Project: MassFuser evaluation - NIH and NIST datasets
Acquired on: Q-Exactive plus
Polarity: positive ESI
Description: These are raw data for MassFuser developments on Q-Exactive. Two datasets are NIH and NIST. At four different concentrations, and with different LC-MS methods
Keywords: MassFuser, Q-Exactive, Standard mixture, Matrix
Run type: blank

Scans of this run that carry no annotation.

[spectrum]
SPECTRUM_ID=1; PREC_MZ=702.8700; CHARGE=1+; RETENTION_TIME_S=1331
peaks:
226.9520	100
90.9768	53
158.9644	52
362.9265	10
602.9189	4
59.0497	3
659.7692	3
236.7274	3
124.9611	3
108.8878	2

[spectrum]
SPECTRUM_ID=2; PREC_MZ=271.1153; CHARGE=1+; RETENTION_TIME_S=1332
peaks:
271.1150	100
135.0031	31
162.9989	7
225.1105	5
181.9672	4
64.9781	3

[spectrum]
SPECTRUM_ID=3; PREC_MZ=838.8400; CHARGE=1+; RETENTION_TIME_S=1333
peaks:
226.9518	100
158.9641	49
90.9767	42
362.9278	12
836.4429	9
188.1661	8
423.8532	8
527.3354	8
231.9530	7
148.8589	6

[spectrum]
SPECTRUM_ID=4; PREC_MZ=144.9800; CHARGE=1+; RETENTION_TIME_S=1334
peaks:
121.9663	100
62.9295	15
103.9557	12
144.9823	4
122.9700	1

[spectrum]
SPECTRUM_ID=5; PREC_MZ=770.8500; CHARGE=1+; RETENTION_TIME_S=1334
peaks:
226.9523	100
158.9644	62
90.9767	54
362.9261	10
523.5594	6
204.8935	5
118.1237	5

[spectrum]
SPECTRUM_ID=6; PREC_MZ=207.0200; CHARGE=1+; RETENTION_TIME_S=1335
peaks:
115.9643	100
165.1139	78
133.9747	29
124.0872	20
148.0870	19
184.0018	18
190.0971	9
166.0977	9
165.9911	8
83.0607	8
73.0653	7
80.9481	6
116.9719	5
120.0815	5
73.8836	4
123.0914	4
58.0657	4

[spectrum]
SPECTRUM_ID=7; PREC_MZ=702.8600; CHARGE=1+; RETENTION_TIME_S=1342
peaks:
226.9517	100
158.9644	69
90.9768	59
362.9272	16
294.9384	6
59.0497	6
430.9197	3
367.1837	3
196.9154	3

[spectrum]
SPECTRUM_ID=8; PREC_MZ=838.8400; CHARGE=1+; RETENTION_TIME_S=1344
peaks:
226.9519	100
158.9641	52
90.9769	41
362.9258	12
715.1016	8
430.9145	8
742.8462	7
830.8363	7
112.9937	6
59.9165	5

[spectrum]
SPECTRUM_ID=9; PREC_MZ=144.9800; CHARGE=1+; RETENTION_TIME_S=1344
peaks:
121.9662	100
62.9295	16
103.9557	13
144.9823	4
122.9699	1
80.9396	1

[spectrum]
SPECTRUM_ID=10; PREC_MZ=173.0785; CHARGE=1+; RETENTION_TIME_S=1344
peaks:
173.0784	100
130.0613	38
131.0815	23
89.0710	4
162.9708	3
132.0226	3
83.0493	3
58.0585	2

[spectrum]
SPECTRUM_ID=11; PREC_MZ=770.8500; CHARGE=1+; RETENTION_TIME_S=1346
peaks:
226.9519	100
158.9643	48
90.9767	46
362.9285	18
430.9149	5
663.6107	5
313.1693	4
116.0599	4
317.9081	4
319.9164	4
166.9616	4
150.8611	4
204.0933	3
85.8691	3
73.0427	3

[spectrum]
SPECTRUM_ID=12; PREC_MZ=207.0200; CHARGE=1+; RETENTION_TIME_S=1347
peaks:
115.9643	100
165.1138	71
133.9746	29
124.0871	16
184.0020	10
190.0975	10
166.0975	9
73.0653	9
148.0868	9
83.0605	8
165.9901	7
156.9915	7
167.0812	6
123.0445	5
81.0433	5
149.0595	5
155.8776	5
165.8961	5

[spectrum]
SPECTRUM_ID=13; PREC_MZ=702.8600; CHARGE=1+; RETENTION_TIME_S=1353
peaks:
226.9518	100
158.9642	54
90.9767	40
362.9260	13
294.9384	3
166.1106	2
243.9320	2
345.7160	2
339.0926	2
165.8248	2
555.8735	2
52.0785	2
59.0497	2
171.0692	2
295.1708	2
55.9433	1

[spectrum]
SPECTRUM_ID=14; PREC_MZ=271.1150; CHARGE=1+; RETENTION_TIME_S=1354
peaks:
271.1147	100
135.0031	33
162.9982	5
128.1247	3
196.2278	3
90.9764	3

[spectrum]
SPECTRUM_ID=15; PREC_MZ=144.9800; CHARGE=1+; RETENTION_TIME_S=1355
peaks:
121.9662	100
62.9295	16
103.9556	12
144.9822	4
122.9697	1

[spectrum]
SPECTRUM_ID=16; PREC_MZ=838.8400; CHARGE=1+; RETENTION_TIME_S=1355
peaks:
226.9519	100
158.9643	50
90.9766	25
635.9335	6
521.1628	5

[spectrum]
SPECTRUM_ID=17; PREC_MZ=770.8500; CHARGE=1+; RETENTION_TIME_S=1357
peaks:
226.9518	100
158.9645	58
90.9768	39
362.9271	19
294.9381	4
538.3099	4
619.7197	4
151.8461	3
266.0151	3
149.1561	3

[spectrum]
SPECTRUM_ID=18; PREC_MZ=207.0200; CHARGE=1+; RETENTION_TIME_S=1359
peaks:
115.9643	100
165.1141	45
133.9749	20
73.0651	14
165.9922	7
190.0976	7
83.0606	7
124.0873	7
166.0976	6
184.0023	6
58.0657	6
148.0872	5
195.0326	4
147.0811	4
107.0607	4
153.9096	4
154.9326	3
123.0436	3

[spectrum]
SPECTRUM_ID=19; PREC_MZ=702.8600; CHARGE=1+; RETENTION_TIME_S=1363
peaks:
226.9518	100
158.9643	66
90.9768	50
362.9266	12
617.4863	3
328.1342	2
294.9358	2
656.3118	2
251.9670	2
59.0496	2

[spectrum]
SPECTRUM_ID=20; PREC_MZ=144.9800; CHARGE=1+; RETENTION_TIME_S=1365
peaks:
121.9662	100
62.9295	14
103.9556	13
144.9823	3
122.9699	1

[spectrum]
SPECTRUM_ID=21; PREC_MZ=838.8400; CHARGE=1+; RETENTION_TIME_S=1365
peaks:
226.9516	100
158.9642	53
90.9768	26
430.9148	8
362.9258	5
391.4772	4
629.3696	4
736.4333	4
373.9606	4
260.0511	4
149.8256	4
167.0495	4
161.1619	4
64.9523	3
58.0397	3

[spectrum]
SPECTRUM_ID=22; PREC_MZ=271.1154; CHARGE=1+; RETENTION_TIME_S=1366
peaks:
271.1149	100
135.0032	19
230.1404	4
162.9984	4
129.9101	3
64.9780	3
210.2360	2

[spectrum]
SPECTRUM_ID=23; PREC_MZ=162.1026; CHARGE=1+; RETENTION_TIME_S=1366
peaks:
162.1026	100
139.0269	29
121.0163	24
90.9766	20
135.0923	4
121.0760	3
92.8907	3
137.8246	2
96.1351	2

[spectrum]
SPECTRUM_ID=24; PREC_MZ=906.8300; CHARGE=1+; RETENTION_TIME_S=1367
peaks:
226.9518	100
158.9648	50
90.9769	36
239.0944	11
362.9290	10
91.0572	7

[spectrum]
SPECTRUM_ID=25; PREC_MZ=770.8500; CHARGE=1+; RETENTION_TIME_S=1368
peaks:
226.9517	100
158.9645	49
90.9767	40
362.9275	16
733.3100	3
357.7199	3
125.0805	3
352.3910	2

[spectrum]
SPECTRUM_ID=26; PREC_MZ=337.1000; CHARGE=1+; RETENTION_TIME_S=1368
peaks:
337.1035	100
90.9767	14
132.9870	13
64.9778	11
165.1628	8
84.9589	7
98.0172	6
69.9187	6
56.0550	5

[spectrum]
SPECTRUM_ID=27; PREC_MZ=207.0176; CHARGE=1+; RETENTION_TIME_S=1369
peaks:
115.9642	100
165.1137	54
133.9748	29
166.0975	22
184.0020	8
124.0873	8
190.0971	7
165.9917	7
156.9910	6
58.0657	6
148.0872	6
73.0651	6
80.9477	5
147.0927	4
149.0719	4
135.0322	4
65.0342	3

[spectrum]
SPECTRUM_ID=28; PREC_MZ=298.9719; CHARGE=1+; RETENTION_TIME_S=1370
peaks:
162.9980	100
90.9767	31
230.9858	7
135.0024	3
79.9680	2

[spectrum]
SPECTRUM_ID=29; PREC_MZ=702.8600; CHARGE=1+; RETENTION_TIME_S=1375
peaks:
226.9516	100
158.9643	55
90.9768	44
362.9268	16
386.3424	3
158.9441	2
94.1065	2
224.9008	2
515.1136	2
59.0497	2
63.9634	1
53.9994	1

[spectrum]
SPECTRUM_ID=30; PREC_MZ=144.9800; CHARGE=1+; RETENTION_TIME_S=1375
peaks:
121.9662	100
62.9295	16
103.9556	14
144.9822	4
122.9699	1

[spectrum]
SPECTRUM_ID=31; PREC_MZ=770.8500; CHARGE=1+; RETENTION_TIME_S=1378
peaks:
226.9518	100
158.9643	52
90.9767	37
362.9278	15
534.1744	3
294.9393	3
354.9665	3
426.7404	3
227.9545	3

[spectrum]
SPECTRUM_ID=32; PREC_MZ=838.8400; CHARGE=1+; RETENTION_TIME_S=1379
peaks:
226.9520	100
158.9645	57
90.9767	37
430.9134	9
362.9279	6
718.7468	5
342.7527	5
95.9481	5
257.9396	4

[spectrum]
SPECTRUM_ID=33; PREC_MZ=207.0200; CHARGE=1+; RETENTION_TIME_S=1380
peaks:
115.9642	100
165.1134	48
133.9744	24
190.0974	17
148.0873	14
124.0870	12
184.0020	8
73.0652	7
165.9912	7
149.0713	7
166.0978	6
83.0609	5
58.0656	3
116.9726	3
92.0936	3
61.0849	2

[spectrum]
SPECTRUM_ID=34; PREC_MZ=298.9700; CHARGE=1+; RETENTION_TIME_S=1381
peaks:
162.9979	100
90.9767	46
230.9850	8
135.0022	7
87.0276	3
202.2424	2
71.9819	2
